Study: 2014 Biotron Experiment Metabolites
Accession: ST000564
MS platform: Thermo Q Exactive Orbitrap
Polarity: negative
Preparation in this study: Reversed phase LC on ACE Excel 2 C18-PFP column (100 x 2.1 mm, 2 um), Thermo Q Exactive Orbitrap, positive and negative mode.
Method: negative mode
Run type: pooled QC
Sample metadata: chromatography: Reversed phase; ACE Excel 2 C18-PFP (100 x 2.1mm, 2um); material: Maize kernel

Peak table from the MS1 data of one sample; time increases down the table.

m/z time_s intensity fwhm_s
499.1077 498 1.1e5 4
502.0514 498 7.9e4 4
576.0567 498 7.0e4 5
164.0351 498 5.0e4 5
421.0900 498 4.4e4 5
212.9788 498 4.1e4 16
443.1143 498 3.6e4 6
490.1065 498 3.5e4 10
644.0421 498 3.4e4 3
533.0934 498 2.6e5 9
367.0646 498 5.0e4 3
536.1372 498 4.2e4 4
253.0716 498 4.8e5 3
551.1030 498 2.3e5 10
504.1265 498 1.9e5 5
555.0755 498 7.0e4 10
572.1140 499 5.6e4 5
644.1153 499 5.1e4 5
489.1035 499 1.2e5 11
353.0513 499 1.0e5 5
534.0971 499 7.3e4 9
718.1187 499 5.6e4 5
140.9861 500 4.5e4 15
552.1076 500 6.1e4 10
186.1134 501 2.0e5 5
573.0856 501 4.6e4 9
93.0075 501 1.1e5 16
166.9240 501 9.0e4 231
528.1717 502 9.0e4 4
213.9638 502 4.3e4 10
134.8650 505 2.6e5 99
576.0931 505 6.8e4 6
75.0080 506 9.1e4 17
179.0348 507 1.2e5 5
247.1187 507 3.9e4 5
158.9785 507 2.3e5 279
175.9593 507 1.8e5 262
207.9311 507 1.2e5 204
619.5968 507 4.2e4 6
289.0718 508 9.2e4 4
140.9861 508 4.6e4 4
146.9610 508 1.6e5 10
304.9137 508 1.4e5 198
503.1770 508 7.3e4 4
112.9723 508 6.7e4 17
90.9937 508 5.2e4 15
171.0661 508 3.5e4 10
383.0612 509 9.8e4 5
248.9090 509 6.4e4 167
159.0660 509 4.3e4 7
96.9597 510 1.9e5 21
146.9610 510 1.7e5 3
128.9749 510 6.3e4 263
140.9861 510 4.7e4 4
112.9545 511 4.0e4 12
113.0177 511 4.0e4 3
719.1926 511 7.0e4 10
213.0739 512 4.5e4 4
145.0869 512 1.2e5 5
370.1018 512 3.6e4 5
348.0079 513 1.7e5 5
302.1138 513 1.2e5 5
394.0121 513 7.7e4 5
248.0091 513 4.6e4 3
280.0202 513 4.3e5 5
326.0254 513 3.5e5 5
146.0611 513 1.8e5 4
315.9961 513 6.4e4 4
274.0031 513 6.2e4 5
140.9861 513 4.6e4 2
357.9627 513 3.9e4 5
371.0980 514 1.7e5 4
89.0240 514 1.3e5 2
75.0080 514 8.9e4 3
341.9909 514 8.1e4 5
575.1043 514 6.9e4 11
409.9779 514 6.1e4 5
289.9758 514 4.4e4 5
439.0856 514 3.9e4 4
320.0085 514 9.5e4 5
80.9743 514 8.0e4 545
415.9947 514 5.6e4 5
387.9954 514 5.5e4 5
619.5967 514 5.0e4 5
353.0513 514 8.6e4 6
187.0975 514 3.6e4 21
197.9629 515 4.7e4 26
403.1244 515 4.0e4 5
659.0869 515 1.4e5 9
638.1075 515 1.1e5 11
531.1135 515 7.2e4 9
194.9884 515 1.2e5 72
382.1135 516 3.9e5 10
450.1013 516 7.2e4 10
637.1035 516 3.5e5 11
544.1655 516 3.2e5 5
641.0763 516 2.5e5 7
367.1030 516 9.2e4 6
397.1139 516 5.2e4 5
82.9713 516 3.9e4 128
75.0080 516 8.5e4 2
612.1552 516 8.4e4 4
663.0567 516 5.6e4 7
146.9610 518 1.6e5 8
366.1192 518 1.3e5 4
75.0080 519 8.5e4 3
140.9861 520 4.7e4 7
195.0637 520 1.7e5 5
121.0295 520 1.6e5 6
226.9660 520 8.1e4 261
263.0506 520 7.6e4 5
383.1180 521 7.3e4 10
452.2191 521 7.2e4 6
403.1610 521 5.6e4 4
246.9363 521 3.9e4 196
336.1085 521 6.7e4 10
140.9861 522 4.5e4 2
413.1448 522 3.4e4 4
146.9609 523 1.6e5 2
453.1008 523 8.4e4 4
75.0081 523 8.1e4 4
190.9913 523 5.9e4 13
385.1138 523 3.6e5 4
383.0612 524 7.8e4 6
452.1168 524 3.5e4 4
384.1301 524 9.6e4 5
338.1239 525 6.9e4 5
96.9597 526 2.0e5 9
153.0191 526 1.2e5 16
164.9272 527 2.8e5 244
112.9724 527 7.1e4 8
316.8963 527 4.0e4 127
75.0081 528 8.2e4 7
300.9022 528 7.1e4 240
361.2224 529 6.7e4 6
357.0698 530 9.2e4 5
217.1076 530 5.3e4 4
579.1217 530 3.9e4 4
261.1340 530 3.8e4 5
621.1099 530 3.5e4 5
603.0997 530 3.3e4 6
289.0823 531 3.5e5 5
114.9897 531 1.4e5 77
89.0240 531 1.4e5 27
261.0350 531 3.6e4 7
639.1564 531 4.4e4 4
113.0180 531 4.3e4 18
187.0975 531 3.4e4 12
96.9597 532 2.0e5 4
75.0081 532 8.1e4 5
171.0661 532 3.7e5 9
146.9610 532 1.8e5 9
239.0535 532 7.2e4 7
91.0126 532 4.9e4 24
165.0554 532 4.9e4 5
512.1774 532 7.4e4 4
472.2554 533 6.2e4 4
176.9520 534 4.0e4 218
157.0867 534 5.0e4 16
368.8891 534 4.9e4 62
482.2299 536 1.6e5 5
112.9531 536 4.3e4 13
550.2177 536 2.0e5 5
472.2004 536 5.3e4 5
557.1406 536 2.4e5 7
504.2115 536 1.2e5 5
75.0080 537 8.6e4 12
625.1290 537 4.6e4 6
266.0668 537 1.3e5 5
146.9610 538 1.6e5 2
232.9143 538 1.1e5 230
281.1392 538 5.9e4 4
334.0542 538 5.1e4 5
175.0974 538 4.2e4 22
256.0378 538 7.4e4 5
174.9497 538 3.3e4 2
200.1289 538 7.3e4 4
673.3078 539 5.9e4 4
261.1340 539 1.0e5 5
466.2345 540 7.4e4 4
96.9597 541 2.0e5 11
267.0306 541 3.9e4 5
199.0431 542 2.5e5 5
89.0240 542 1.4e5 11
303.0511 542 5.6e4 5
93.0075 543 1.1e5 38
160.9758 543 3.8e4 233
279.1236 543 3.5e4 5
299.9186 543 3.5e4 209
621.1100 543 7.0e4 4
163.0398 544 8.6e4 5
372.9015 544 8.4e4 157
140.9861 544 5.8e4 27
90.9936 545 4.8e4 5
300.9318 545 3.4e4 250
446.9054 546 9.5e4 243
378.9175 546 3.0e5 270
691.2443 546 3.4e4 4
326.9026 546 1.6e5 259
167.0348 546 4.0e4 6
343.1396 548 2.5e5 5
96.9597 548 2.0e5 2
173.0816 548 6.5e4 7
146.9610 548 1.8e5 12
361.2224 549 1.0e5 7
179.0746 549 5.8e4 7
75.0081 550 8.6e4 4
736.2098 550 8.0e4 7
91.0126 550 5.7e4 25
112.9724 551 7.4e4 8
90.9937 551 4.6e4 9
93.0075 551 1.0e5 8
102.9485 552 5.4e4 227
457.1715 552 3.8e4 5
96.9597 552 2.1e5 12
279.1236 552 5.4e4 5
140.9861 552 5.9e4 6
373.1870 553 1.7e5 4
419.1912 553 8.4e4 4
441.1747 553 6.7e4 4
908.2377 554 7.0e4 8
549.0873 554 5.0e4 4
149.0241 554 4.8e4 17
146.9610 554 1.8e5 3
75.0080 555 8.5e4 17
112.9541 555 5.0e4 30
629.1626 555 4.4e4 7
294.9531 557 3.6e4 117
223.0609 557 2.0e5 5
541.1465 557 5.2e4 7
243.1232 560 4.2e4 5
209.0791 560 4.8e5 5
153.0191 560 1.8e5 6
271.0498 560 5.8e4 4
204.0663 560 3.4e4 4
277.0661 560 1.7e5 5
345.0543 560 6.4e4 4
140.9861 561 5.8e4 6
112.9725 563 6.3e4 9
90.9936 563 4.1e4 2
359.1347 563 7.7e4 5
313.1289 563 4.2e4 5
146.9610 563 1.6e5 10
140.9861 564 5.5e4 2
303.0511 565 1.0e5 5
213.0739 565 6.3e4 10
90.9806 565 3.4e4 27
145.0869 565 2.1e5 10
899.2365 565 3.5e4 4
233.0818 566 3.4e4 4
113.0178 566 4.7e4 27
804.7110 566 3.7e4 15
180.9889 567 1.2e5 15
146.9610 567 1.7e5 3
571.1571 568 5.4e4 4
805.2098 568 4.4e4 10
231.9311 569 9.2e4 626
244.9854 569 4.0e5 17
75.0080 569 7.8e4 6
140.9861 569 6.6e4 7
96.9597 570 2.0e5 3
643.1871 570 5.4e4 5
90.9939 570 4.3e4 7
199.0972 570 5.3e4 8
113.0241 571 5.3e4 67
146.9610 573 1.6e5 12
140.9861 573 5.5e4 3
395.2109 574 1.0e5 4
529.1916 574 6.7e4 5
195.0297 574 5.2e4 6
214.1445 575 1.3e5 5
479.1512 576 4.0e5 4
379.1521 576 1.1e5 4
615.1262 576 5.1e4 3
463.1360 576 4.0e4 3
469.1217 576 3.7e4 5
609.1078 576 3.7e4 4
547.1380 576 1.2e5 4
473.1336 576 9.6e4 4
541.1203 576 7.3e4 4
687.3606 576 5.4e4 2
709.3428 576 3.3e4 2
401.1340 576 7.9e4 4
441.1527 576 5.1e4 4
443.1013 576 3.6e4 3
227.0926 577 9.0e4 5
112.9532 577 4.7e4 10
91.0257 578 3.5e4 48
75.0081 578 8.4e4 7
96.9597 578 2.1e5 7
574.1570 579 8.8e4 5
96.9597 580 1.9e5 8
92.0065 581 2.4e5 60
90.9800 581 3.4e4 13
146.9610 582 1.6e5 2
90.9937 582 5.7e4 10
75.0080 583 8.3e4 6
227.1284 583 5.4e4 4
91.0126 583 5.0e4 20
140.9861 584 6.4e4 1
303.1349 584 5.0e4 4
146.9610 584 1.5e5 1
171.0661 584 3.4e4 13
113.0164 585 4.8e4 6
112.9542 586 5.3e4 19
112.9725 587 8.1e4 18
90.9938 587 4.9e4 19
75.0080 587 7.6e4 2
237.1129 588 7.9e4 4
159.1026 588 4.8e4 5
96.9597 588 1.9e5 2
303.1350 589 4.8e4 4
257.1003 589 4.1e4 14
144.0454 591 5.1e4 9
455.0719 591 4.2e4 4
96.9597 591 2.0e5 2
189.1132 591 1.5e5 16
92.0066 592 2.2e5 10
154.9959 592 5.4e4 241
171.1027 593 1.5e5 15
193.0900 593 3.4e4 6
146.9610 593 1.7e5 11
75.0081 593 8.2e4 8
96.9597 594 1.9e5 3
442.2445 594 6.9e4 5
379.1659 596 8.9e4 4
439.1870 596 4.7e4 5
697.4175 596 3.9e4 6
112.9726 597 7.6e4 7
91.0128 597 4.8e4 9
96.9597 597 1.9e5 3
113.0177 598 5.3e4 18
146.9610 598 1.6e5 12
223.0952 598 7.7e4 5
201.1128 598 3.1e5 5
287.0558 598 1.3e5 5
112.9532 599 5.2e4 9
311.9339 599 3.8e4 155
562.1566 600 8.4e4 4
96.9597 601 1.9e5 5
409.1761 601 1.2e5 4
578.1515 601 8.2e4 4
140.9861 601 7.0e4 18
383.1252 601 4.5e4 3
89.0240 602 1.5e5 31
337.1190 602 8.6e4 4
193.0505 602 3.6e4 6
317.0659 602 4.6e4 5
228.9935 603 3.6e5 34
140.9861 603 6.2e4 2
178.9489 604 1.2e5 256
183.9916 604 4.1e4 28
439.1862 604 6.6e4 5
205.0116 605 5.3e4 7
241.1082 605 4.4e4 5
239.0923 605 3.4e4 6
137.0243 605 2.4e5 9
90.9799 606 3.3e4 8
87.0082 607 2.4e5 76
96.9597 607 2.0e5 4
93.0075 607 1.2e5 79
75.0080 607 7.9e4 16
514.8926 607 4.6e4 122
195.1025 607 3.5e4 6
454.2442 608 3.4e4 5
228.1601 609 2.0e5 4
296.1471 609 4.1e4 3
347.2433 611 3.5e4 5
146.9610 611 1.6e5 11
140.9861 613 7.6e4 14
98.0243 613 6.4e4 80
189.8889 613 3.3e4 28
137.0243 613 8.5e4 14
347.1080 613 5.6e4 4
381.0284 613 3.4e4 5
75.0080 614 7.9e4 5
295.9852 614 4.5e4 8
170.9443 614 1.1e5 148
96.9597 615 1.9e5 6
592.2350 616 2.6e5 4
586.2184 616 5.3e4 5
113.0169 616 5.3e4 6
654.2059 616 3.6e4 4
660.2233 617 8.0e4 4
514.2186 617 5.3e4 4
90.9937 617 5.2e4 3
173.9260 617 5.3e4 133
239.0922 618 8.9e4 6
155.0714 618 5.0e4 8
112.9535 618 5.2e4 12
96.9597 619 1.9e5 5
75.0080 619 8.6e4 7
225.1128 620 3.6e4 5
181.0870 621 5.1e4 5
327.2172 622 3.8e4 6
129.0194 622 3.5e4 35
146.9610 622 1.6e5 6
112.9546 622 4.7e4 13
227.0899 623 4.8e4 7
113.0165 623 5.4e4 9
